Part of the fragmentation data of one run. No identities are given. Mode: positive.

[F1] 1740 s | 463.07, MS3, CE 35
257.920 13
268.257 21
400.332 7
404.563 13
413.171 25
424.147 100
427.236 63
433.620 83
439.633 80
444.671 50
449.270 13
450.992 26
451.638 74
457.134 62
458.372 25

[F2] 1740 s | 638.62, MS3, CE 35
342.493 14
359.510 6
371.239 13
448.397 30
458.359 8
459.218 7
479.339 44
492.332 10
534.664 29
543.298 13
568.293 7
576.094 39
581.883 42
586.319 7
594.004 100
602.947 14
621.119 17
621.817 19
628.412 7
629.452 25

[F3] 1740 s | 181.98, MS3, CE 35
136.062 16
165.015 100

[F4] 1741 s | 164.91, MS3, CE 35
118.939 11
122.969 14
146.910 100

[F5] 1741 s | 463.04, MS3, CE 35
173.900 4
276.757 13
296.205 10
354.503 4
370.526 13
391.203 23
403.839 29
427.434 15
430.363 4
433.318 24
448.044 14
451.458 6
456.871 100

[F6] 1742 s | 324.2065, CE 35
268.169 100

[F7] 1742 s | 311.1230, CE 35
136.098 6
164.938 17
182.098 100
293.060 4
294.225 9

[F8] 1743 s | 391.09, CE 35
148.975 100
166.890 37
181.095 16
230.097 6
260.165 18
260.773 19
278.994 91
326.702 5
350.164 3
372.771 20
373.419 7
379.832 3
382.383 14

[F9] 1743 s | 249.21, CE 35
114.923 15
116.846 9
172.972 100
174.926 8
193.065 4
203.132 4
208.135 5
228.072 4
229.260 4
230.898 12

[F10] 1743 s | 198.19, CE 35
68.922 37
74.031 4
81.048 23
83.049 66
86.071 21
92.958 42
94.949 41
96.924 100
97.931 18
99.937 16
107.014 56
110.068 14
110.890 26
113.913 43
121.104 28
124.970 8
128.033 49
137.906 5
144.033 5
152.110 11
157.081 36
181.177 38

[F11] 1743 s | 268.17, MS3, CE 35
212.110 100
251.939 4

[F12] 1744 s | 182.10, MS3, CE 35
135.980 20
165.017 100

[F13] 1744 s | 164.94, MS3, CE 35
119.009 17
122.955 31
146.993 100

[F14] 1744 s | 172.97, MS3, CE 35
58.987 76
114.765 39
117.047 100

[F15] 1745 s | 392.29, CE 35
149.067 100
150.141 18
166.915 81
168.092 11
181.191 4
192.031 6
194.969 5
210.026 9
229.830 28
244.262 21
260.782 18
279.171 61
280.027 49
315.216 13
316.232 16
321.920 4
334.413 29
346.755 5
348.015 7
357.382 20
361.780 13
367.174 10
370.326 24
373.982 27
375.074 20
376.401 6
377.146 13
377.755 24

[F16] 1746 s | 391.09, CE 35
148.883 100
166.928 35
181.140 6
256.977 5
279.083 88
370.017 5
372.687 10
373.429 9

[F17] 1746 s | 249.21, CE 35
116.843 4
133.045 9
173.031 100
174.958 7
190.919 8
202.890 9
208.006 4
214.071 5
221.007 5
228.886 4
230.967 15
232.047 4

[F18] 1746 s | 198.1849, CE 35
66.883 22
71.898 4
80.894 68
82.983 75
84.891 12
85.920 42
93.070 88
95.113 53
97.036 100
99.925 53
107.005 54
109.118 11
110.902 44
113.936 59
121.063 34
123.960 9
125.082 32
128.158 21
134.927 14
151.922 8
154.184 8
155.037 4
156.111 30
156.879 85
163.053 47
169.175 12
179.992 30
180.800 4

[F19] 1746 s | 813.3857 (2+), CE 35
417.235 13
481.741 13
605.799 16
643.486 22
660.136 29
698.357 35
741.320 17
756.071 39
757.285 53
764.721 24
782.474 100
783.184 44
804.322 59
843.915 46
844.582 57
847.316 13
856.478 28
932.479 15
953.254 15
983.033 51
995.535 17
1020.608 19
1040.842 30
1042.672 36
1081.579 20
1082.762 21
1209.768 12
1339.982 38

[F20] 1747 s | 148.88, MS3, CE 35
120.962 100

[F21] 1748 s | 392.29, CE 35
148.990 100
150.070 33
166.879 31
229.871 10
245.134 9
260.861 18
261.822 13
278.945 47
280.090 87
289.258 3
333.025 7
357.389 7
372.809 5
374.171 49
375.279 9
382.902 12

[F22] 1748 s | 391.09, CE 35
148.920 100
166.990 44
180.967 23
278.989 76
333.273 6
373.102 16

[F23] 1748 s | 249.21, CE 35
116.854 11
173.048 100
174.960 13
231.053 25
231.962 4

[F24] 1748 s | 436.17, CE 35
348.140 3
378.856 4
391.187 67
400.267 4
403.662 8
418.088 100
425.138 13
427.268 4
427.966 6

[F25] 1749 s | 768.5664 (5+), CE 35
737.739 13
741.597 14
752.747 12
754.684 20
756.478 12
758.234 22
860.351 16
864.956 24
877.679 12
886.914 10
889.697 16
893.916 17
898.196 39
912.424 30
916.837 17
926.591 28
931.073 13
1834.980 17
1871.208 10
1876.600 18
1924.339 16
1960.717 37
1962.037 15
1974.322 15
1981.401 40
1983.612 100
1992.729 37
1997.899 16

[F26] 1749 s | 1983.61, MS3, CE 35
1862.060 5
1867.914 3
1884.724 100
1893.736 4
1904.826 4
1905.979 5
1908.261 5
1919.041 16
1921.893 3
1931.832 13
1941.455 5
1944.287 55
1952.334 11
1953.786 35
1960.679 10
1962.394 9
1966.243 18
1967.628 3
1970.464 5
1975.034 5
1975.685 26
1978.422 13
1980.650 7

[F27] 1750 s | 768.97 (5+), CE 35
741.135 12
749.453 16
753.066 15
754.631 24
756.279 19
758.142 47
758.799 19
859.949 10
864.807 48
876.868 19
889.560 16
898.149 47
902.810 23
912.279 28
916.983 22
926.766 32
931.094 31
1892.622 19
1930.640 22
1938.945 11
1964.699 100
1969.328 11
1975.587 21
1979.546 29
1984.132 15
1986.017 38
1992.954 14
1999.655 28

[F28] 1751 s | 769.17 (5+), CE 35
726.979 5
749.410 9
753.433 6
758.150 21
822.285 5
855.961 5
859.996 7
864.816 15
889.564 11
898.389 6
902.664 11
907.806 5
912.283 12
916.902 6
922.119 9
926.485 9
929.398 5
931.322 15
1917.328 5
1945.235 6
1950.426 5
1960.890 18
1964.549 10
1976.572 100
1981.330 8
1986.033 52
1995.068 28
1999.964 50

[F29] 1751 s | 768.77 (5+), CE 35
749.400 8
753.093 11
754.607 17
756.718 11
758.217 33
813.376 7
849.194 9
860.092 16
864.885 50
877.404 11
889.650 8
898.201 21
902.309 11
908.324 8
912.266 17
916.659 17
922.118 11
926.761 37
931.245 28
1878.544 23
1924.475 17
1952.849 8
1960.456 9
1983.120 8
1988.699 9
1990.043 7
1996.573 13
1997.421 100

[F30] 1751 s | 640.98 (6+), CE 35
647.544 4
685.105 7
688.410 12
689.191 21
691.994 52
731.812 4
1839.296 13
1874.539 5
1885.720 7
1895.631 7
1901.116 6
1906.375 5
1914.785 13
1916.675 39
1934.228 13
1939.737 5
1940.481 5
1955.882 23
1969.078 10
1971.328 20
1972.983 35
1973.640 5
1978.422 100
1980.824 9
1981.500 16
1982.786 5
1996.991 69
1997.758 7

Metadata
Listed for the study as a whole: food metagenome, blank sample
Instrument: LTQ-FT (Thermo Fisher Scientific)
This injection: organism: food metagenome; food: Tofu
Project: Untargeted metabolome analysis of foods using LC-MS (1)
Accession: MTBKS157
